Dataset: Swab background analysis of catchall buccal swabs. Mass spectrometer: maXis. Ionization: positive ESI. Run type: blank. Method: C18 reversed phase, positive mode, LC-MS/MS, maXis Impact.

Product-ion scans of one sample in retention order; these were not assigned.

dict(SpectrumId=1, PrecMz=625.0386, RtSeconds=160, m_z=np.array([289.9420,331.9534,351.9597,393.9708,413.9768,415.9746,455.9851,475.9894,477.9874,540.0038,541.0106,558.0164,622.0287,623.0302]), intensity=np.array([198,195,216,517,253,220,251,314,588,1517,498,487,9999,3176]))

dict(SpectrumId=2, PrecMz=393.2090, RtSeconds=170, m_z=np.array([97.0326,130.9844,149.0241,189.0442,193.0784,197.0268,220.1059,243.9502,292.8671,302.8742,327.1577,347.1864,365.2079,393.2088]), intensity=np.array([1136,1084,1627,1000,1084,1084,1017,1711,1474,1084,1119,1152,1152,9999]))

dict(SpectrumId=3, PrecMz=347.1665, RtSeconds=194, m_z=np.array([97.9730,101.9514,156.9087,166.1687,226.9184,249.1354,268.8901,274.8201,275.8659,277.8683,278.9986,279.8860,301.1597,347.1664]), intensity=np.array([785,884,856,814,785,799,828,799,785,1009,785,912,1305,9999]))

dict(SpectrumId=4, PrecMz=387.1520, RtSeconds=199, m_z=np.array([115.9588,120.0698,148.9917,179.0136,191.0230,228.1328,235.9707,251.1289,262.9377,273.8420,279.1746,286.9447,333.9062,387.1524]), intensity=np.array([1193,911,911,879,864,1114,973,848,816,1020,1020,1005,1020,9999]))

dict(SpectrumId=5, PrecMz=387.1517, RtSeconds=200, m_z=np.array([109.0645,113.9650,115.9626,133.9736,155.0834,158.0912,172.0974,228.9114,247.9256,260.1180,260.9171,313.3680,383.0696,387.1517]), intensity=np.array([746,746,1028,722,771,832,783,1126,1003,722,783,808,845,9999]))

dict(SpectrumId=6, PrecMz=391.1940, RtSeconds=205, m_z=np.array([98.9773,107.0475,145.0169,149.0308,185.0122,233.9595,249.1105,249.1732,269.8692,308.9912,311.1688,361.2259,389.2491,391.1931]), intensity=np.array([512,469,529,828,469,512,554,580,580,572,665,657,691,9999]))

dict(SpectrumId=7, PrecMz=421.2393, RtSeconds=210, m_z=np.array([101.9525,140.0666,144.9809,149.0742,163.0290,212.2004,246.9748,280.1176,300.0780,313.2119,320.9947,355.2612,382.3112,421.2386]), intensity=np.array([823,1002,704,754,1002,1031,674,714,744,893,635,764,685,9999]))

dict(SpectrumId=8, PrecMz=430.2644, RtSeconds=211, m_z=np.array([87.0442,100.0761,103.0750,105.0797,133.0868,176.9695,211.0454,213.0982,237.1296,331.9038,385.2509,406.3799,411.1996,428.1877]), intensity=np.array([1527,1181,9999,1426,1181,1466,1262,1487,1242,1222,1446,1222,1304,1670]))

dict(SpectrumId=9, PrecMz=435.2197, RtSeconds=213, m_z=np.array([100.0721,101.0591,187.0975,216.0250,252.0719,267.8478,291.0750,300.0746,311.9757,313.2025,329.1712,343.8463,400.2512,435.2197]), intensity=np.array([821,795,912,821,834,821,861,900,847,1317,1030,821,873,9999]))

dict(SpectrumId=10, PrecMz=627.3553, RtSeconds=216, m_z=np.array([139.0391,144.0010,183.9508,291.9440,394.1413,438.0556,456.9833,457.9919,478.0061,622.0266,623.0251,624.0361,625.0369,627.3544]), intensity=np.array([123,100,108,98,113,110,102,105,106,133,116,1085,241,9999]))

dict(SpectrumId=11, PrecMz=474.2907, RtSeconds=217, m_z=np.array([89.0627,103.0745,104.0790,133.0266,133.0849,147.1008,172.1003,173.0952,181.0367,339.1437,359.0337,414.8687,472.2160,474.2902]), intensity=np.array([1404,9999,1404,1247,2495,1910,1286,1228,1774,1247,1404,1521,3977,3061]))

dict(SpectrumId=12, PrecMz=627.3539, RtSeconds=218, m_z=np.array([186.1225,267.9358,419.3474,478.0036,542.0068,543.0072,558.0245,560.0062,597.7498,622.0195,624.0281,625.0284,625.4394,627.3555]), intensity=np.array([436,408,357,442,413,334,374,351,379,549,4279,419,368,9999]))

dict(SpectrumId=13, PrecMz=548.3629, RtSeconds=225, m_z=np.array([80.0431,103.0754,117.0908,133.0871,147.1032,148.1087,149.1131,177.1140,257.1095,385.2324,458.9127,531.3049,531.3448,548.3640]), intensity=np.array([1005,9999,812,812,4353,1157,1418,895,895,909,812,937,1074,3525]))

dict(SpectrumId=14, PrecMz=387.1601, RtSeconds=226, m_z=np.array([115.9607,117.0973,123.1128,160.0306,178.0557,179.2196,199.0975,237.0910,253.0546,279.0551,295.9698,298.8774,330.8254,387.1565]), intensity=np.array([402,488,402,396,416,383,455,468,402,449,607,488,429,9999]))

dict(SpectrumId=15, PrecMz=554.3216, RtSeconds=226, m_z=np.array([186.1171,222.0008,222.2260,239.0901,266.8012,282.1357,308.2262,339.9203,373.1613,399.1106,418.8671,448.9247,552.3422,554.3216]), intensity=np.array([559,445,521,491,445,611,551,453,460,483,483,430,430,9999]))

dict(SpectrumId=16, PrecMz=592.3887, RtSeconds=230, m_z=np.array([89.0614,102.8660,103.0758,104.0765,147.1026,149.1132,204.1280,385.0140,400.3389,434.9281,493.5075,502.0730,574.3406,592.3936]), intensity=np.array([1374,1230,9999,1247,4465,1465,1266,1230,1157,1157,1139,1175,1501,2876]))

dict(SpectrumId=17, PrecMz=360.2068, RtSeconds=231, m_z=np.array([83.0485,87.0463,101.0588,111.0462,152.9541,155.0688,173.0816,217.1052,240.8982,261.8687,317.1552,318.1582,319.8561,360.2063]), intensity=np.array([611,668,539,636,555,1046,2703,821,523,636,4899,692,636,9999]))

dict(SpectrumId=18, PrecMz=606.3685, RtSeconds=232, m_z=np.array([103.0749,124.1098,133.0870,133.1070,134.0859,137.0932,205.1022,221.1412,246.9844,287.9394,297.1957,383.9304,414.9135,606.3703]), intensity=np.array([9999,1583,2217,2269,1794,2031,3220,2374,1610,1636,1583,1556,1767,5117]))

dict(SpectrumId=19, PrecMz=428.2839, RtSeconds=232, m_z=np.array([86.0613,87.0472,109.0978,112.0792,115.0774,133.0909,134.0507,149.0725,164.9333,219.0767,323.1082,368.1460,383.2451,401.2267]), intensity=np.array([3845,3794,3589,3794,3486,3486,3794,9999,3332,5844,6308,3794,3486,4050]))

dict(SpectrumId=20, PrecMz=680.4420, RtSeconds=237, m_z=np.array([103.0750,104.0789,117.0909,133.0850,139.0414,147.1019,177.1113,191.1283,265.1703,279.1766,533.8101,622.0168,663.4232,680.4431]), intensity=np.array([9999,1896,697,1405,850,4553,2157,1187,806,926,676,1024,861,5849]))

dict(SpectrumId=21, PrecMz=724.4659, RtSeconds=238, m_z=np.array([103.0755,104.0788,113.0579,117.0903,131.0749,133.0876,147.1024,159.1018,191.1290,221.1376,235.1511,323.2015,707.4429,724.4649]), intensity=np.array([9999,1265,853,685,944,1752,7187,738,2041,998,1119,648,853,8554]))

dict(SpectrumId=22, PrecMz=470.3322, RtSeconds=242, m_z=np.array([102.0630,111.0432,155.0736,156.0739,173.0819,174.0852,192.9404,199.0932,210.9359,217.1081,261.1386,374.8763,376.8189,389.1782]), intensity=np.array([1955,2365,5678,3847,9999,3532,2176,5048,2302,9843,2966,1924,1924,2649]))

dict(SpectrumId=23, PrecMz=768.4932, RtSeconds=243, m_z=np.array([103.0757,103.1000,104.0803,133.0855,147.1024,148.1055,265.1802,279.1924,289.9636,309.1903,622.0188,624.0281,751.4600,768.4886]), intensity=np.array([9999,840,864,2229,5834,1341,817,852,852,875,898,852,1003,4516]))

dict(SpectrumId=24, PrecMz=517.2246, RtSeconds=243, m_z=np.array([107.9710,110.0655,167.0901,200.1002,283.1183,322.8176,327.1353,334.9134,387.2486,426.4943,429.1739,470.8164,481.8202,517.2252]), intensity=np.array([253,258,329,267,267,307,244,302,302,409,538,240,240,9999]))

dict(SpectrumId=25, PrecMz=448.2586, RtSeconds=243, m_z=np.array([111.0471,155.0690,157.0957,171.0661,188.0478,196.9627,200.9026,203.1066,233.0784,289.2127,312.8474,360.0893,405.2101,448.2586]), intensity=np.array([997,1360,738,1207,820,785,727,1020,997,832,785,727,3482,9999]))

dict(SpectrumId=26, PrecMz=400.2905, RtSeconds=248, m_z=np.array([84.0881,89.0605,103.0767,111.0469,113.9645,115.9586,117.0952,133.9734,155.0728,173.0795,230.1133,307.0789,313.9420,395.9722]), intensity=np.array([4064,7189,3752,8701,3542,9999,3542,3802,4794,4221,3907,3907,3907,3490]))

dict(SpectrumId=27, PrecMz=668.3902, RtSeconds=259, m_z=np.array([134.0698,261.1343,455.9904,477.9869,540.0028,558.0140,622.0270,623.0327,625.3391,626.2834,626.3387,666.3643,666.4764,668.3902]), intensity=np.array([248,181,210,298,456,220,5474,958,373,181,386,212,233,9999]))

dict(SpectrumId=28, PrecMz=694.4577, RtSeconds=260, m_z=np.array([103.0759,104.0791,133.0857,147.1024,148.1055,175.1322,191.1290,253.1618,279.1810,297.1895,338.2328,385.2400,425.2773,694.4608]), intensity=np.array([9999,851,690,8813,837,514,1232,461,557,666,523,580,495,642]))

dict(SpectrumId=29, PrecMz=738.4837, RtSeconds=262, m_z=np.array([103.0756,104.0788,117.0907,131.1114,133.0850,147.1014,148.1063,161.1192,177.1072,191.1282,209.1390,249.1703,253.1599,738.4847]), intensity=np.array([9999,901,865,696,685,6791,1517,601,572,1817,608,560,912,796]))

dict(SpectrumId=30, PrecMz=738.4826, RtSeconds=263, m_z=np.array([103.0751,133.0878,147.1014,148.1044,161.1217,175.0968,191.1276,219.0780,220.0757,263.1022,265.1551,297.1870,351.1476,738.4766]), intensity=np.array([9999,1002,7226,1609,1002,1337,1584,3008,1387,1064,1300,1213,1015,1522]))
